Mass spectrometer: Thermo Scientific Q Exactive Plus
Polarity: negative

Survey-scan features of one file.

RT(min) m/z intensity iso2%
12.95 383.3295 1.7e6 -
12.98 438.2644 4.1e6 3
12.98 598.1481 1.8e6 31
12.99 437.2922 1.8e8 4
12.99 783.6031 9.8e7 15
12.99 391.2862 2.3e7 3
12.99 805.5861 5.4e6 16
12.99 537.3276 5.1e6 3
12.99 87.0669 4.7e6 -
12.99 476.3034 3.6e6 4
12.99 87.1784 2.5e6 -
12.99 116.9289 1.9e6 -
12.99 87.0654 1.6e6 -
12.99 231.9326 1.4e6 -
12.99 454.2824 1.2e6 -
13.01 554.2813 4.1e6 -
13.01 315.2553 1.9e6 -
13.01 1069.6929 1.8e6 -
13.02 481.3552 8.4e6 6
13.02 723.3836 2.3e6 10
13.02 497.2961 1.8e6 6
13.02 827.6674 1.2e6 19
13.03 459.2746 2.2e6 5
13.03 617.1574 1.6e6 -
13.06 476.2801 3.2e6 4
13.08 564.3328 1.2e7 5
13.08 315.2554 6.6e6 2
13.08 293.2135 1.8e6 2
13.08 553.1454 1.5e6 -
13.08 409.3452 1.4e6 -
13.10 435.2767 2.0e7 -
13.10 389.2709 2.6e6 -
13.10 600.2003 1.9e6 38
13.10 457.2589 1.1e6 -
13.10 474.2879 1.1e6 -
13.13 533.1224 4.0e6 -
13.14 112.9860 2.7e6 -
13.15 415.2829 6.2e6 4
13.19 614.1795 5.0e6 37
13.19 265.1490 4.6e6 4
13.19 597.1351 4.0e6 3
13.19 116.9290 1.1e6 -
13.21 481.3555 6.6e6 6
13.21 309.1545 1.3e6 4
13.22 499.3120 1.6e6 5
13.23 449.3290 2.9e6 4
13.23 112.9860 2.8e6 -
13.23 495.3349 2.2e6 -
13.25 295.2291 3.7e6 -
13.25 699.3834 3.7e6 9
13.25 661.1477 1.9e6 -
13.25 700.1589 1.1e6 -
13.26 112.9860 2.8e6 -
13.26 116.9290 1.2e6 -
13.30 452.2801 7.9e6 4
13.31 510.2916 1.4e6 4
13.31 271.2290 8.8e6 1
13.31 533.1227 1.2e6 3
13.33 540.3329 1.1e7 5
13.33 597.1350 4.9e6 3
13.33 636.1459 1.4e6 -
13.35 295.2290 9.1e6 2
13.37 481.3554 1.6e6 5
13.38 116.9290 1.2e6 -
13.39 661.1476 3.7e6 3
13.39 700.1587 1.4e6 4
13.40 429.2986 4.0e6 4
13.41 112.9860 3.0e6 -
13.45 764.1938 1.2e6 5
13.46 233.1557 3.8e6 -
13.46 725.1605 1.8e6 4
13.50 789.1963 1.3e6 4
13.51 566.3486 2.8e6 5
13.54 561.3303 1.8e6 -
13.58 297.2446 9.5e7 2
13.58 365.2323 3.7e6 2
13.58 595.4966 1.5e6 -
13.58 661.1477 1.4e6 -
13.58 617.4785 1.1e6 -
13.60 328.2508 4.3e6 2
13.61 366.2665 2.1e6 -
13.61 725.1607 1.4e6 5
13.62 285.2448 3.6e6 2
13.67 571.2916 1.8e6 6
13.77 112.9861 3.8e6 -
13.85 347.1733 1.2e7 5
13.85 250.1462 3.0e6 -
13.85 342.2668 2.1e6 2
13.85 386.1844 1.4e6 5
13.90 353.2141 2.1e6 -
13.93 342.2666 1.9e6 -
13.94 299.2605 1.8e8 2
13.94 599.5284 8.4e6 9
13.94 367.2482 4.0e6 3
13.94 335.2375 2.8e6 29
13.94 621.5102 2.6e6 9
13.94 345.2663 1.7e6 3
13.98 483.2445 1.3e6 -
14.00 324.2197 1.1e6 -
14.02 407.2936 5.7e6 4
